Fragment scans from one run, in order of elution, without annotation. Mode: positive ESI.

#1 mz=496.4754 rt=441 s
peak 479.393 100; peak 283.175 26
peak 480.400 23; peak 133.085 14
peak 329.303 12; peak 177.112 10
peak 221.138 7; peak 285.276 7
peak 481.404 4; peak 435.358 4
peak 239.154 4; peak 195.123 3
peak 284.182 3; peak 265.164 3
peak 330.308 3; peak 178.116 3
peak 482.390 3; peak 241.249 3

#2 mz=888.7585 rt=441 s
peak 157.122 100; peak 97.065 81
peak 623.294 52; peak 128.059 50
peak 557.297 50; peak 273.208 48
peak 158.123 46; peak 99.079 44
peak 524.385 44; peak 423.317 43
peak 622.396 43; peak 254.104 41
peak 576.487 41; peak 613.303 41
peak 209.084 39; peak 305.150 39
peak 319.037 39; peak 369.700 39

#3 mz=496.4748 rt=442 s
peak 479.394 100; peak 283.176 41
peak 480.398 37; peak 133.087 23
peak 177.112 21; peak 285.279 12
peak 481.399 9; peak 329.303 8
peak 391.338 6; peak 221.136 6
peak 197.228 5; peak 436.371 4
peak 330.307 4; peak 284.176 4
peak 241.254 4; peak 265.161 4
peak 125.129 3; peak 347.322 3

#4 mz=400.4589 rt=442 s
peak 382.404 100; peak 383.406 30
peak 384.413 7; peak 364.397 5
peak 352.393 4; peak 338.370 4
peak 383.458 3; peak 241.919 3
peak 218.153 3; peak 355.200 3
peak 97.092 2; peak 123.113 2
peak 336.993 2; peak 173.091 2
peak 109.101 2; peak 245.228 2
peak 381.382 2; peak 382.089 2

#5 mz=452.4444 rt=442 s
peak 435.368 100; peak 239.148 42
peak 436.370 29; peak 133.085 25
peak 177.111 10; peak 221.135 9
peak 437.379 9; peak 285.282 8
peak 286.283 6; peak 347.323 6
peak 134.089 6; peak 395.362 5
peak 240.151 4; peak 413.377 4
peak 329.303 3; peak 127.147 3
peak 152.142 3; peak 193.151 3

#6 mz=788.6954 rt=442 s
peak 173.154 100; peak 231.194 80
peak 115.110 71; peak 772.583 63
peak 771.582 56; peak 289.236 40
peak 291.209 31; peak 233.173 28
peak 175.133 26; peak 232.202 24
peak 146.116 23; peak 159.144 23
peak 632.061 23; peak 583.901 22
peak 439.259 20; peak 265.936 19
peak 347.297 19; peak 776.427 19

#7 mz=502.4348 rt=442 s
peak 207.985 100; peak 133.156 96
peak 349.238 96; peak 365.135 89
peak 424.365 89; peak 193.118 82
peak 213.968 82; peak 309.294 82
peak 500.356 78; peak 261.108 74
peak 359.315 74; peak 467.332 74
peak 105.074 70; peak 311.248 70
peak 378.197 70; peak 380.272 70
peak 431.072 70; peak 482.370 70

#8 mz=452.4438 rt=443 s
peak 435.369 100; peak 436.370 26
peak 239.149 25; peak 437.374 12
peak 177.112 8; peak 285.278 8
peak 133.085 7; peak 141.162 7
peak 391.344 7; peak 329.298 6
peak 241.252 6; peak 286.280 5
peak 221.138 5; peak 151.096 4
peak 125.138 4; peak 135.100 4
peak 178.109 4; peak 241.162 4

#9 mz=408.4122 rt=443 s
peak 391.343 100; peak 195.123 41
peak 392.346 31; peak 133.086 18
peak 285.277 14; peak 177.110 14
peak 196.125 9; peak 393.347 8
peak 107.069 7; peak 151.097 6
peak 134.090 6; peak 329.294 5
peak 241.254 5; peak 405.786 4
peak 113.131 4; peak 149.143 4
peak 111.118 4; peak 141.163 4

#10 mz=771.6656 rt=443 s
peak 173.153 100; peak 231.197 45
peak 115.112 43; peak 117.090 15
peak 290.243 13; peak 232.195 13
peak 291.219 11; peak 251.183 10
peak 289.240 10; peak 174.157 9
peak 159.139 9; peak 347.278 8
peak 406.325 7; peak 233.177 7
peak 293.245 6; peak 175.133 6
peak 176.133 6; peak 160.143 6

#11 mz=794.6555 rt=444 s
peak 791.617 100; peak 790.617 80
peak 313.198 71; peak 563.383 55
peak 788.121 45; peak 389.243 43
peak 621.435 40; peak 534.504 38
peak 679.453 38; peak 184.113 37
peak 212.143 37; peak 518.221 37
peak 618.489 37; peak 289.238 35
peak 720.526 35; peak 792.624 35
peak 163.075 34; peak 232.206 34

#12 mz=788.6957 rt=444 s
peak 173.153 100; peak 231.195 61
peak 115.111 32; peak 771.582 22
peak 289.238 20; peak 347.279 18
peak 772.588 13; peak 174.154 12
peak 233.174 9; peak 117.090 9
peak 232.199 7; peak 773.585 6
peak 175.131 6; peak 463.362 6
peak 290.240 5; peak 348.282 5
peak 405.321 5; peak 291.215 4

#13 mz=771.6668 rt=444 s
peak 173.154 100; peak 231.197 57
peak 115.111 32; peak 289.238 18
peak 174.157 14; peak 117.090 13
peak 175.134 9; peak 347.278 7
peak 233.173 7; peak 159.137 6
peak 291.218 6; peak 101.096 6
peak 290.238 6; peak 249.207 5
peak 405.317 5; peak 309.228 5
peak 365.288 4; peak 116.115 4

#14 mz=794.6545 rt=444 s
peak 791.619 100; peak 790.612 45
peak 621.426 29; peak 660.466 26
peak 505.333 25; peak 717.514 25

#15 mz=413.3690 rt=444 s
peak 395.360 100; peak 121.101 70
peak 255.224 70; peak 352.866 62
peak 343.215 60; peak 351.150 60
peak 128.893 57; peak 133.108 57
peak 236.042 57; peak 378.406 57
peak 331.302 55; peak 245.186 52
peak 362.136 52; peak 377.181 52
peak 197.123 47; peak 373.164 47
peak 411.374 42; peak 396.373 37

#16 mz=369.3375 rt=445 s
peak 367.143 100; peak 352.382 49
peak 367.193 34; peak 326.273 30
peak 151.153 29; peak 121.105 28
peak 323.109 27; peak 367.345 27
peak 113.059 26; peak 366.143 26
peak 254.031 24; peak 99.977 23
peak 137.129 23; peak 227.120 23
peak 295.886 23

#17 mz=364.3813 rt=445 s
peak 151.096 100; peak 347.315 82
peak 164.075 21; peak 165.082 17
peak 243.096 15; peak 197.223 14
peak 325.200 12; peak 95.085 11
peak 133.086 11; peak 333.179 11
peak 106.037 11; peak 306.903 11
peak 328.287 11; peak 356.716 11
peak 89.057 10; peak 105.040 10
peak 219.217 10; peak 350.171 10

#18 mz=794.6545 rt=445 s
peak 790.615 100; peak 791.615 53
peak 389.253 29; peak 563.371 28
peak 621.418 26; peak 447.293 25
peak 173.153 24; peak 659.458 23

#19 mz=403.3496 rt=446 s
peak 171.138 100; peak 401.425 37
peak 400.416 35; peak 382.403 30
peak 383.412 29; peak 173.155 18
peak 365.393 15; peak 384.415 15
peak 172.142 13; peak 110.104 9
peak 117.094 9; peak 136.109 9
peak 289.126 9; peak 364.394 9
peak 159.930 8; peak 173.138 8
peak 185.132 8; peak 282.144 8

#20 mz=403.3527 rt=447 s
peak 171.138 100; peak 400.413 96
peak 383.408 74; peak 382.404 71
peak 173.159 66; peak 172.139 58
peak 175.132 46; peak 401.412 45
peak 198.081 37; peak 115.112 31
peak 117.094 31; peak 277.127 29
peak 367.265 28; peak 203.170 26
peak 187.077 25; peak 209.076 25
peak 223.114 25; peak 192.048 24

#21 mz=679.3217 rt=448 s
peak 365.136 100; peak 337.107 60
peak 366.139 24; peak 338.110 12
peak 367.142 9; peak 339.108 4
peak 642.435 3; peak 676.539 3
peak 677.441 3; peak 364.117 3
peak 175.134 3; peak 368.154 3
peak 105.035 3; peak 125.098 3
peak 163.083 3; peak 616.148 3
peak 134.110 3; peak 105.066 2

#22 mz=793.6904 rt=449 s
peak 790.609 100; peak 789.615 78
peak 173.152 40; peak 791.607 32
peak 679.460 27; peak 174.158 26
peak 481.278 23; peak 563.390 23
peak 232.196 22; peak 772.602 20
peak 505.343 19; peak 791.488 17
peak 637.742 16; peak 327.124 16
peak 546.378 16; peak 215.118 15
peak 459.850 15; peak 128.059 15

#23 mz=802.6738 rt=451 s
peak 283.263 100; peak 284.264 31
peak 785.572 20; peak 786.565 12
peak 787.591 10; peak 382.396 7
peak 397.939 7; peak 310.195 6
peak 572.119 6; peak 626.073 6
peak 695.746 6; peak 765.530 6
peak 109.105 6; peak 136.106 6
peak 159.156 6; peak 199.070 6
peak 209.116 6; peak 222.129 6

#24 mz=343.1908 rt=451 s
peak 163.074 100; peak 105.033 22
peak 164.080 13; peak 331.215 8
peak 87.033 6; peak 311.220 6
peak 241.091 6; peak 106.032 5
peak 203.179 5; peak 96.961 5
peak 264.269 5; peak 289.225 5

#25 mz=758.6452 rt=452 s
peak 283.263 100; peak 741.535 23
peak 284.267 17; peak 221.144 12
peak 742.540 6; peak 756.522 6
peak 415.336 6; peak 444.097 6
peak 209.115 5; peak 274.697 5
peak 420.308 5; peak 141.108 4
peak 212.111 4; peak 516.828 4
peak 539.212 4; peak 741.472 4
peak 756.469 4; peak 177.112 4

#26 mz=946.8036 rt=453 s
peak 157.123 100; peak 215.167 84
peak 944.587 81; peak 159.146 78
peak 273.205 73; peak 565.911 70
peak 845.451 68; peak 339.923 65
peak 819.392 65; peak 200.155 62
peak 516.259 62; peak 186.102 59
peak 389.295 59; peak 929.691 59
peak 229.147 57; peak 309.280 57
peak 408.241 57; peak 632.337 57

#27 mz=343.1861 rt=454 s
peak 163.076 100; peak 105.034 35
peak 106.039 12; peak 141.125 7
peak 340.117 7; peak 269.241 7
peak 301.132 7; peak 341.306 6
peak 270.152 6; peak 164.078 5
peak 323.267 5; peak 325.304 5

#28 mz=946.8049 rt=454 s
peak 157.119 100; peak 273.210 95
peak 309.285 95; peak 614.200 65
peak 215.161 60; peak 944.659 60
peak 115.075 57; peak 599.307 55
peak 678.490 55; peak 115.055 52
peak 131.081 52; peak 141.070 52
peak 182.109 52; peak 329.177 52
peak 389.297 52; peak 511.297 52
peak 565.324 52; peak 753.388 52

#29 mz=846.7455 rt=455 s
peak 829.612 100; peak 232.203 98
peak 115.110 88; peak 231.197 86
peak 429.282 86; peak 405.330 64
peak 290.240 60; peak 844.593 57
peak 521.426 55; peak 691.211 55
peak 254.894 52; peak 844.480 52
peak 168.105 50; peak 169.089 50
peak 468.361 50; peak 830.642 50
peak 329.253 48; peak 561.266 48

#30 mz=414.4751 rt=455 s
peak 396.421 100; peak 397.423 35
peak 394.404 15; peak 378.410 12
peak 175.131 10; peak 352.396 8
peak 367.417 6; peak 379.409 6
peak 233.181 6; peak 398.429 6
peak 109.100 5; peak 118.094 5
peak 390.977 5; peak 108.087 5
peak 270.227 5; peak 191.106 5
peak 291.308 4; peak 395.871 4

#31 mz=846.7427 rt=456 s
peak 291.219 100; peak 173.152 97
peak 231.195 72; peak 365.139 72
peak 843.610 69; peak 174.157 57
peak 844.571 55; peak 175.134 54
peak 289.237 52; peak 233.172 51
peak 830.636 51; peak 844.096 48
peak 808.015 45; peak 232.197 42
peak 220.092 40; peak 151.072 38
peak 233.131 38; peak 421.148 38

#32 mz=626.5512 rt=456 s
peak 283.263 100; peak 284.265 20
peak 609.458 18; peak 610.458 9
peak 545.404 5; peak 611.468 4
peak 133.085 4; peak 565.447 3
peak 415.350 3; peak 121.100 3
peak 221.139 3; peak 125.098 2
peak 337.103 2; peak 130.077 2
peak 95.085 2; peak 207.183 2
peak 283.166 2; peak 416.330 2

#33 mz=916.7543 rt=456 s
peak 309.278 100; peak 789.994 72
peak 677.977 66; peak 565.956 49
peak 433.947 35; peak 310.284 33
peak 321.934 33; peak 451.946 30
peak 341.941 29; peak 365.133 25
peak 545.958 25; peak 133.105 24
peak 259.027 23; peak 197.131 22
peak 299.911 22; peak 543.983 22
peak 135.111 21; peak 229.926 21

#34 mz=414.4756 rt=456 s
peak 396.420 100; peak 397.423 23
peak 378.407 7; peak 398.424 5
peak 352.394 4; peak 379.400 3
peak 394.397 3; peak 366.410 3
peak 137.133 2; peak 395.367 1
peak 353.399 1; peak 125.058 1
peak 361.377 1; peak 362.386 1
peak 367.416 1

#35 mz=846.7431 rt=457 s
peak 173.154 100; peak 231.198 99
peak 115.111 50; peak 829.624 38
peak 830.627 32; peak 233.171 28
peak 289.235 26; peak 159.136 22
peak 599.435 21; peak 117.093 20
peak 466.358 20; peak 843.596 20
peak 541.399 18; peak 174.157 16
peak 347.282 15; peak 844.098 14
peak 464.368 14; peak 232.195 13

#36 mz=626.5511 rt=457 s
peak 283.263 100; peak 609.459 39
peak 284.268 29; peak 610.461 22
peak 221.138 11; peak 285.267 10
peak 283.312 5; peak 611.458 5
peak 366.245 5; peak 441.341 5
peak 265.173 5; peak 611.506 5
peak 369.246 4; peak 464.304 4
peak 546.418 4; peak 281.177 4
peak 281.243 4; peak 383.295 4

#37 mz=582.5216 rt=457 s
peak 283.263 100; peak 284.267 20
peak 565.430 20; peak 566.431 9
peak 285.269 4; peak 133.087 4
peak 177.114 4; peak 567.429 4
peak 327.289 3; peak 415.341 2
peak 299.210 2; peak 141.115 2
peak 272.201 2; peak 327.204 2
peak 477.406 2; peak 568.453 2
peak 97.098 2; peak 327.315 2

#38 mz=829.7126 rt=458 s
peak 173.154 100; peak 231.195 62
peak 115.112 32; peak 309.277 25
peak 289.237 21; peak 175.133 19
peak 117.090 16; peak 347.282 14
peak 232.199 12; peak 291.216 9
peak 349.260 8; peak 233.174 8
peak 174.157 7; peak 249.208 7
peak 811.571 7; peak 310.285 6
peak 405.317 6; peak 176.139 5

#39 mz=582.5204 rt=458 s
peak 283.263 100; peak 565.430 26
peak 284.268 24; peak 566.441 13
peak 567.442 7; peak 411.203 6
peak 95.087 4; peak 267.157 4
peak 184.087 4; peak 359.217 4
peak 412.204 3; peak 240.119 3
peak 286.257 3; peak 105.070 3
peak 108.092 3; peak 285.276 3
peak 221.138 3; peak 265.117 3

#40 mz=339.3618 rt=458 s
peak 337.104 100; peak 313.208 5
peak 163.075 4; peak 321.321 4
peak 105.033 3; peak 331.220 3
peak 257.248 2; peak 315.178 2
peak 171.140 2; peak 296.228 2
peak 156.185 2; peak 184.073 2
peak 204.777 2; peak 233.222 2
peak 195.168 2; peak 261.150 2
peak 283.117 2; peak 294.226 2

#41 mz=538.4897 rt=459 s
peak 283.262 100; peak 521.407 31
peak 284.268 30; peak 522.399 10
peak 177.115 7; peak 221.144 6
peak 536.358 5; peak 281.166 5
peak 109.065 4; peak 244.293 4
peak 93.068 4; peak 133.085 4
peak 285.267 4; peak 413.108 4
peak 117.085 4; peak 139.991 4
peak 155.086 4; peak 160.975 4

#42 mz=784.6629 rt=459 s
peak 309.279 100; peak 310.283 36
peak 767.547 35; peak 133.084 24
peak 184.069 17; peak 219.099 17
peak 781.460 17; peak 141.110 16
peak 213.122 16; peak 279.027 16
peak 121.104 15; peak 167.106 15
peak 215.136 15; peak 477.188 15
peak 731.480 15; peak 203.028 15
peak 288.920 15; peak 535.323 15

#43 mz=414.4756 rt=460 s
peak 396.419 100; peak 397.425 28
peak 117.091 24; peak 175.134 18
peak 233.174 9; peak 173.151 6
peak 378.409 5; peak 95.083 4
peak 115.111 4; peak 379.412 4
peak 118.095 3; peak 398.426 3
peak 109.099 3; peak 366.414 2
peak 361.378 2; peak 157.122 2
peak 352.396 2; peak 176.140 2

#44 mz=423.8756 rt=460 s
peak 173.152 100; peak 214.156 80
peak 231.195 52; peak 117.089 50
peak 233.176 45; peak 185.133 35
peak 115.111 34; peak 269.720 33
peak 415.321 27; peak 243.174 25
peak 175.131 22; peak 232.193 22
peak 261.210 21; peak 261.706 21
peak 407.296 20; peak 289.236 20
peak 272.199 18; peak 389.256 17

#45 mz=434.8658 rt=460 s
peak 426.306 100; peak 173.153 81
peak 115.112 80; peak 426.804 50
peak 214.155 41; peak 283.259 36
peak 243.175 35; peak 185.133 31
peak 347.169 30; peak 117.089 27
peak 348.178 27; peak 215.153 26
peak 272.201 25; peak 290.246 24
peak 287.111 22; peak 231.084 22
peak 249.097 22; peak 289.236 22

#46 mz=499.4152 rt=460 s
peak 217.158 100; peak 109.063 76
peak 181.086 74; peak 97.073 71
peak 193.126 71; peak 339.127 71
peak 481.369 65; peak 321.296 62
peak 412.240 62; peak 476.328 59
peak 114.950 56; peak 239.153 56
peak 303.316 56; peak 434.832 56
peak 209.114 41

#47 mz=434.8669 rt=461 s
peak 426.305 100; peak 423.829 46
peak 426.805 45; peak 173.153 43
peak 214.154 29; peak 115.110 28
peak 283.266 28; peak 231.193 27
peak 203.112 22; peak 241.193 20
peak 231.088 19; peak 269.722 19
peak 427.823 19; peak 116.113 18
peak 249.096 17; peak 249.203 16
peak 289.136 16; peak 347.167 16

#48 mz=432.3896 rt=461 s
peak 173.154 100; peak 426.808 76
peak 424.325 45; peak 423.828 38
peak 426.303 37; peak 272.197 37
peak 301.221 35; peak 415.835 30
peak 115.110 28; peak 117.090 27
peak 214.155 26; peak 232.135 26
peak 243.178 26; peak 145.118 26
peak 249.101 25; peak 269.721 25
peak 347.184 23; peak 424.827 21

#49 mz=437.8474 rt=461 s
peak 173.155 100; peak 214.152 89
peak 272.695 82; peak 426.313 80
peak 301.717 75; peak 435.792 69
peak 426.803 67; peak 435.298 67
peak 227.069 57; peak 435.325 57
peak 272.197 56; peak 390.188 52
peak 186.122 49; peak 311.136 46
peak 185.139 44; peak 427.819 44
peak 176.088 43; peak 370.262 43

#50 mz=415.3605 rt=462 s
peak 396.417 100; peak 175.131 57
peak 397.422 43; peak 366.408 41
peak 115.110 26; peak 378.408 24
peak 291.215 20; peak 349.258 20
peak 233.172 19; peak 117.091 17
peak 367.410 16; peak 176.134 14
peak 173.152 14; peak 398.423 13
peak 379.414 11; peak 292.220 11
peak 396.485 10; peak 109.065 10

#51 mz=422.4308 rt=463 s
peak 405.356 100; peak 195.123 47
peak 406.359 27; peak 337.100 19
peak 175.131 16; peak 133.086 16
peak 211.241 13; peak 299.293 11
peak 149.092 10; peak 217.082 10
peak 117.091 9; peak 177.108 9
peak 231.186 9; peak 317.055 9
peak 125.133 8; peak 412.195 8
peak 263.155 8; peak 298.044 8

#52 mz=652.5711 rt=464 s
peak 337.104 100; peak 338.107 32
peak 309.276 13; peak 339.111 6
peak 235.200 5; peak 265.168 5
peak 129.087 5; peak 295.189 5
peak 97.026 4; peak 279.096 4
peak 467.350 4; peak 133.098 4
peak 416.051 4; peak 157.098 4
peak 227.144 4; peak 279.226 4
peak 397.328 4; peak 634.197 4

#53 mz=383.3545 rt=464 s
peak 335.039 100; peak 217.188 92
peak 381.226 84; peak 161.136 80
peak 257.226 80; peak 381.358 80
peak 200.154 76; peak 363.328 76

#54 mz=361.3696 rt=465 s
peak 163.075 100; peak 105.033 29
peak 164.079 12; peak 151.096 5
peak 97.102 3; peak 109.059 3
peak 197.050 3; peak 146.970 2
peak 191.175 2; peak 321.218 2
peak 339.220 2; peak 106.037 2

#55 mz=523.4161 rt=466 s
peak 521.212 100; peak 314.279 77
peak 521.338 77; peak 202.168 58
peak 133.082 56; peak 140.896 48
peak 298.353 48; peak 309.274 48
peak 491.420 48; peak 222.194 46
peak 310.278 46; peak 503.401 46
peak 160.975 44; peak 180.086 44
peak 211.095 44; peak 401.341 44
peak 520.363 44; peak 488.305 42

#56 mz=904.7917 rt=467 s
peak 173.150 100; peak 337.111 80
peak 888.660 68; peak 247.107 52
peak 619.839 52; peak 249.209 50
peak 902.736 50; peak 193.101 46
peak 117.094 44; peak 250.208 44
peak 89.035 42; peak 115.113 42
peak 184.886 42; peak 209.070 42
peak 231.193 42; peak 307.196 42
peak 505.254 42; peak 889.321 42

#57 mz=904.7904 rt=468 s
peak 173.152 100; peak 231.194 48
peak 887.666 32; peak 116.116 26
peak 135.115 26; peak 182.993 26
peak 425.316 25; peak 629.409 25
peak 184.103 23; peak 902.604 23
peak 185.121 22; peak 902.648 22
peak 129.069 21; peak 225.111 21
peak 273.248 21; peak 293.206 21
peak 295.233 21; peak 557.349 21

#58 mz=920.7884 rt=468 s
peak 789.993 100; peak 677.972 73
peak 565.964 72; peak 545.957 55
peak 247.931 53; peak 321.929 40
peak 433.938 37; peak 678.983 35
peak 454.937 33; peak 453.952 29
peak 248.917 25; peak 451.949 21
peak 790.981 21; peak 177.092 20
peak 566.950 20; peak 166.028 19
peak 543.958 18; peak 129.945 18

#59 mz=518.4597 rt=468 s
peak 245.138 100; peak 483.371 89
peak 313.273 86; peak 227.126 79
peak 516.846 51; peak 516.346 42
peak 481.351 32; peak 314.277 21
peak 246.140 17; peak 125.095 17
peak 484.371 16; peak 228.129 14
peak 123.118 9; peak 171.106 9
peak 382.808 9; peak 97.100 9
peak 279.183 9; peak 485.380 9

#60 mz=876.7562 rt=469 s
peak 860.617 100; peak 229.069 96
peak 301.211 92; peak 533.314 92
peak 338.125 88; peak 727.550 88
peak 859.647 88; peak 192.147 85
peak 115.069 81; peak 176.133 81
peak 532.364 81; peak 864.588 81
peak 873.415 81; peak 570.294 77
peak 720.958 77; peak 858.082 77
peak 175.134 73; peak 177.110 73

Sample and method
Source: Homo sapiens
Instrument: maXis
Study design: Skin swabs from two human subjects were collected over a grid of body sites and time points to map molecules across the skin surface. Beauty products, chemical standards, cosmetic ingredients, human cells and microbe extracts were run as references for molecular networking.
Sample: material: skin swab
Project: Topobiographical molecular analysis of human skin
